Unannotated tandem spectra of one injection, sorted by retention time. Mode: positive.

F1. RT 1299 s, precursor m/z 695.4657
10-100%: 115.0864 695.4636 | 0-10%: 70.0646 272.1030

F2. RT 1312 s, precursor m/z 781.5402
10-100%: 369.1667 779.5223 781.5367 | 0-10%: 115.0859 197.0803 370.1727

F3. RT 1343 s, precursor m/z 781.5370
10-100%: 781.5359 | 0-10%: 201.1258 260.1727 779.5216

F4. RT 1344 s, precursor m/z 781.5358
10-100%: 781.5359 | 0-10%: 115.0862 201.1250 260.1733 328.2351 779.5197

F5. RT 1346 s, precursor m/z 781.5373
10-100%: 781.5366 | 0-10%: 115.0858 260.1760 779.5225

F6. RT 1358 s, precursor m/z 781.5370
10-100%: 781.5355 | 0-10%: 201.1239 257.0775 272.1000 477.2606 779.5212

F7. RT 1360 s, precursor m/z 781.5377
10-100%: 781.5359 | 0-10%: 477.2594 779.5184

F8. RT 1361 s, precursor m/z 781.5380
10-100%: 781.5361 | 0-10%: 201.1245 477.2599 779.5198

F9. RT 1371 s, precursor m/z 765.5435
10-100%: 765.5433 | 0-10%: 195.0030

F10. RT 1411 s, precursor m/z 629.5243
10-100%: 115.0858 359.2677 373.2831 374.2866 629.5231

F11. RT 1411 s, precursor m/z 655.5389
10-100%: 115.0861 373.2831 399.2988 655.5378 | 0-10%: 374.2864 400.3011

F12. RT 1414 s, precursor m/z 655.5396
10-100%: 115.0862 373.2827 399.2979 655.5377 | 0-10%: 374.2871 400.3011

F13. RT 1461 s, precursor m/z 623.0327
10-100%: 269.9372 289.9440 290.9265 331.9525 351.9595 393.9707 413.9781 415.9741 455.9870 457.9844 475.9949 477.9890 540.0049 558.0173 623.0312 | 0-10%: 125.9906 291.9401 329.9580 333.9492 373.9652 395.9635

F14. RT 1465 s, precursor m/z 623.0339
10-100%: 125.9912 269.9364 289.9432 290.9264 291.9384 311.9474 331.9536 351.9623 373.9631 393.9693 413.9787 415.9724 455.9882 457.9837 475.9941 477.9890 540.0057 558.0182 623.0303 | 0-10%: 267.9421 274.9317 292.9225 309.9536 329.9597 333.9525 353.9568 395.9659 541.0099

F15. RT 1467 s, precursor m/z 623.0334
10-100%: 125.9914 269.9374 287.9473 289.9437 331.9543 351.9609 393.9708 413.9773 415.9713 455.9874 457.9823 475.9957 477.9905 540.0055 558.0167 623.0306 | 0-10%: 248.9793 267.9404 274.9305 290.9274 291.9384 329.9578 333.9497 395.9633 541.0095

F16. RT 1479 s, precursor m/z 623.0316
10-100%: 125.9911 269.9377 289.9429 290.9267 331.9543 351.9604 353.9548 393.9702 413.9771 415.9720 455.9878 457.9842 475.9930 477.9894 540.0062 558.0174 623.0321 | 0-10%: 204.9723 245.9355 274.9311 287.9484 291.9373 309.9508 373.9655 391.9743

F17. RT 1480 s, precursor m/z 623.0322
10-100%: 269.9363 289.9439 311.9481 331.9545 333.9485 351.9598 393.9712 413.9779 415.9722 455.9865 475.9948 477.9894 540.0053 558.0181 623.0319 | 0-10%: 125.9914 248.9781 267.9392 274.9320 287.9472 290.9275 291.9379 329.9580 353.9575 457.9868 541.0120

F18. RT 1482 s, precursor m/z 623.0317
10-100%: 125.9906 269.9365 289.9431 331.9532 351.9612 393.9712 413.9782 415.9733 455.9870 475.9945 477.9894 540.0060 541.0085 558.0192 623.0310 | 0-10%: 168.0016 274.9322 287.9473 290.9279 291.9374 292.9218 309.9512 329.9566 333.9485 457.9866

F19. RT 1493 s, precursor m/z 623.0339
10-100%: 125.9913 269.9358 289.9422 291.9383 331.9545 351.9608 393.9707 413.9772 415.9746 455.9867 475.9944 477.9899 540.0051 558.0173 623.0305 | 0-10%: 267.9400 274.9323 287.9466 290.9276 329.9574 333.9505 395.9663 457.9824 541.0073

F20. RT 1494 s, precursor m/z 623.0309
10-100%: 125.9912 269.9369 289.9434 329.9587 331.9531 351.9597 353.9565 393.9716 413.9765 415.9739 455.9882 475.9937 477.9910 540.0064 541.0104 558.0160 623.0313 | 0-10%: 186.9623 267.9395 274.9312 287.9459 290.9269 291.9395 292.9212 395.9655 457.9808

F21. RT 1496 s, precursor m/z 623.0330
10-100%: 125.9912 269.9379 289.9426 291.9387 331.9547 333.9486 351.9599 353.9554 391.9766 393.9706 413.9768 415.9766 455.9886 475.9935 477.9896 540.0059 541.0092 558.0189 623.0314 | 0-10%: 248.9785 267.9412 290.9293 309.9510 352.9469 373.9626 457.9805

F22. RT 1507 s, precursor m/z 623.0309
10-100%: 289.9441 331.9540 351.9617 393.9701 413.9777 415.9727 455.9884 475.9920 477.9899 540.0073 558.0168 623.0319

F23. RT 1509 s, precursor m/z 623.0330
10-100%: 331.9530 351.9594 393.9693 413.9778 415.9717 455.9855 475.9918 477.9884 540.0067 558.0186 623.0307

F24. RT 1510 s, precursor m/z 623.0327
10-100%: 331.9543 351.9594 393.9698 413.9772 415.9726 455.9868 475.9926 477.9904 540.0068 558.0166 623.0287

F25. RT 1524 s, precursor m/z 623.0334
10-100%: 125.9919 289.9428 290.9258 331.9530 351.9592 393.9706 413.9768 455.9875 475.9923 477.9877 540.0044 558.0176 623.0330

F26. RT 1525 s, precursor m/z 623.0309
10-100%: 287.9475 331.9534 393.9703 413.9755 455.9855 475.9933 477.9902 540.0045 558.0182 623.0312

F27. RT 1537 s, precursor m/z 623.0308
10-100%: 125.9917 289.9423 290.9254 331.9555 351.9586 393.9722 413.9761 415.9727 455.9874 475.9923 477.9874 540.0073 558.0177 623.0317

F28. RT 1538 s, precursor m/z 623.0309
10-100%: 289.9441 331.9532 351.9573 393.9698 413.9744 455.9874 475.9932 477.9922 540.0068 558.0182 623.0325

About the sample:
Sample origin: Vibrio coralliilyticus
Instrument: impact II
Study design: Reference dataset of bacterial culture extracts contributed to the microbeMASST library. It includes Burkholderia thailandensis isolates grown in culture and Vibrio coralliilyticus and Pseudoalteromonas strains isolated from coral. Culture medium blanks are included.
Extract: dried (lyophilized) material
Material: bacterial culture from coral isolate
Keywords: microbeMAAST, Burkholderia, Virbrio
Repository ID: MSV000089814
